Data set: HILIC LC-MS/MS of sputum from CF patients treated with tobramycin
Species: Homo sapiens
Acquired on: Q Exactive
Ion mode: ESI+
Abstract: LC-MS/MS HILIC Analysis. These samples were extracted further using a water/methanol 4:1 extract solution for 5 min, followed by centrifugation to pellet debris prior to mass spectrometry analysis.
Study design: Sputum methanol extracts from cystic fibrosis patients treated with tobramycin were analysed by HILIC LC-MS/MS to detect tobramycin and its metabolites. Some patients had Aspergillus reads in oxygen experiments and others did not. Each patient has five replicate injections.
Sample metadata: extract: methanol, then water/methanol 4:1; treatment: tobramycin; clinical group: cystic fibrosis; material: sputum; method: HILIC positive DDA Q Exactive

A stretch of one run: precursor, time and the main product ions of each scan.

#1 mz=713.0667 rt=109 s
Ion m/z = 88.064,177.043,179.040,181.037,283.049,285.046,287.043,336.053,338.050,340.047
RA = 9.9,79.5,90.8,22.5,37.7,100.0,51.8,13.5,51.5,39.5

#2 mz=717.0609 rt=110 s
Ion m/z = 177.043,179.040,181.037,285.046,287.043,289.040,338.049,340.048,342.044,344.041
RA = 40.8,100.0,58.1,64.4,99.6,55.4,22.2,50.0,39.8,11.7

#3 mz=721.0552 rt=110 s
Ion m/z = 179.041,181.038,183.035,285.047,287.043,289.040,291.038,340.047,342.044,344.041
RA = 77.4,98.8,30.7,13.5,71.7,100.0,33.9,22.5,42.8,33.0

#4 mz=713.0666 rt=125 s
Ion m/z = 88.064,177.043,179.040,181.037,283.049,285.046,287.043,336.052,338.050,340.047
RA = 11.0,86.4,100.0,21.4,38.9,95.5,52.7,13.5,50.6,41.9

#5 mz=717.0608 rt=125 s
Ion m/z = 177.043,179.040,181.037,285.047,287.044,289.041,338.050,340.047,342.044,344.041
RA = 39.1,96.7,59.0,58.9,100.0,50.8,18.0,49.8,35.8,10.1

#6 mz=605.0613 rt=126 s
Ion m/z = 88.064,177.043,179.041,181.038,283.048,285.047,287.043,336.053,338.050,340.046
RA = 10.2,100.0,88.6,7.9,35.8,83.8,39.0,34.8,46.7,29.7

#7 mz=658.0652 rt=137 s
Ion m/z = 88.064,177.043,179.041,181.037,283.050,285.046,287.044,336.051,338.049,340.047
RA = 12.6,100.0,70.4,8.0,62.9,74.3,20.9,25.6,53.9,23.1

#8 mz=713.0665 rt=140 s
Ion m/z = 177.043,179.040,181.037,232.043,283.049,285.046,287.043,336.053,338.050,340.047
RA = 88.3,97.5,19.7,9.7,38.5,100.0,58.6,15.8,53.2,43.4

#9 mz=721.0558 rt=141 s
Ion m/z = 179.040,181.037,183.035,285.046,287.043,289.040,291.038,340.047,342.044,344.042
RA = 77.6,100.0,28.0,22.1,93.8,93.6,46.7,23.8,56.5,31.2

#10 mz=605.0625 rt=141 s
Ion m/z = 88.064,177.043,179.040,181.038,283.049,285.046,287.043,336.052,338.050,340.047
RA = 13.2,95.3,81.6,17.6,48.3,100.0,38.7,25.4,66.4,34.1

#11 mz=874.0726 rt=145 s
Ion m/z = 177.043,179.040,283.049,285.046,287.043,338.050,340.047,391.052,393.050,394.049
RA = 54.0,60.2,27.8,71.5,47.9,96.8,100.0,32.7,44.0,24.9

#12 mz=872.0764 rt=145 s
Ion m/z = 177.043,179.041,283.049,285.046,287.042,336.053,338.049,340.048,391.054,393.050
RA = 73.0,58.1,40.3,74.6,32.1,53.0,100.0,50.9,51.1,40.7

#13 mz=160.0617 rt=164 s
Ion m/z = 113.996,119.035,137.046,145.152
RA = 4.2,58.1,100.0,4.0

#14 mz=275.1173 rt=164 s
Ion m/z = 117.086,136.061,151.924,181.076,193.869,260.916,275.117
RA = 3.2,15.8,2.6,32.8,3.5,2.8,100.0

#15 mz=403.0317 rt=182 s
Ion m/z = 137.045,152.057,207.992,223.987,251.982,252.110,333.014,357.026,358.025,375.035
RA = 5.4,25.2,34.1,5.5,6.6,5.2,7.1,100.0,37.8,5.6

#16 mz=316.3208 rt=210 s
Ion m/z = 88.076,106.086,107.988
RA = 26.2,100.0,13.0

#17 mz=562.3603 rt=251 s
Ion m/z = 120.966,272.863,320.176,341.305,443.252,461.265,462.265,504.305,505.309
RA = 7.0,4.3,4.5,24.1,19.5,100.0,26.4,42.5,21.4

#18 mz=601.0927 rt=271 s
Ion m/z = 176.066,177.069,312.040,329.142,330.146,397.130,398.133
RA = 100.0,7.6,4.1,14.5,1.4,23.9,5.2

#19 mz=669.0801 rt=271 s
Ion m/z = 90.977,158.964,176.066,177.069,226.951,312.041,329.142,330.146,397.130,398.132
RA = 3.4,1.2,100.0,5.4,3.7,4.0,14.6,1.7,26.4,4.6

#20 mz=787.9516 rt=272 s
Ion m/z = 86.097,158.964,176.066,177.069,184.073,226.951,244.053,312.040,313.043,448.014
RA = 1.8,3.7,100.0,7.1,28.5,6.7,3.9,56.3,7.6,4.3

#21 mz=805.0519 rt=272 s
Ion m/z = 90.977,158.964,173.879,176.066,177.069,226.951,312.039,329.143,397.129,398.132
RA = 10.6,10.9,2.2,100.0,4.0,17.4,12.8,17.4,54.3,4.2

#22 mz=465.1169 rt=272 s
Ion m/z = 176.066,177.069,329.142,330.145,397.129,398.132
RA = 100.0,6.1,16.1,2.7,11.0,1.3

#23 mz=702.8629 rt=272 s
Ion m/z = 90.977,158.964,176.066,184.073,217.035,226.952,227.955,294.938,362.927,430.914
RA = 36.6,48.1,12.9,1.7,1.0,100.0,4.7,4.8,20.4,4.3

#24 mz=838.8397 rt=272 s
Ion m/z = 90.977,158.964,176.066,226.952,227.954,294.938,362.927,430.913,482.217,515.325
RA = 35.1,41.6,15.5,100.0,5.0,5.9,21.0,20.2,2.7,1.7

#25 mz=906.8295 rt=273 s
Ion m/z = 90.977,158.964,176.065,226.951,227.956,329.142,362.926,423.773,430.913,482.218
RA = 31.9,44.1,15.3,100.0,2.8,2.6,20.8,2.2,18.9,4.0

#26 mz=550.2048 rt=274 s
Ion m/z = 176.066,177.069,194.022,210.049,329.142,330.147,338.660,347.099,482.217,483.225
RA = 100.0,3.9,11.1,2.3,16.4,2.4,1.9,2.1,14.0,2.3

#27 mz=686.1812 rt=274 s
Ion m/z = 176.066,177.069,194.022,236.821,329.141,397.128,404.139,415.083,482.218,483.222
RA = 100.0,3.7,6.6,1.8,15.0,12.3,1.8,2.4,19.6,6.3

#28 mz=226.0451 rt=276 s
Ion m/z = 90.977,158.964,226.045
RA = 100.0,10.7,22.4

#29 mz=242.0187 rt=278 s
Ion m/z = 98.096,100.112,106.951,142.865,149.012,200.013,242.019
RA = 3.8,7.2,100.0,3.7,3.4,3.7,76.5

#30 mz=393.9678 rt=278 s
Ion m/z = 122.925,225.970,226.973,239.224,242.019,257.993,258.995,279.974,358.870
RA = 65.7,100.0,5.8,5.4,23.7,99.2,19.4,5.8,4.8
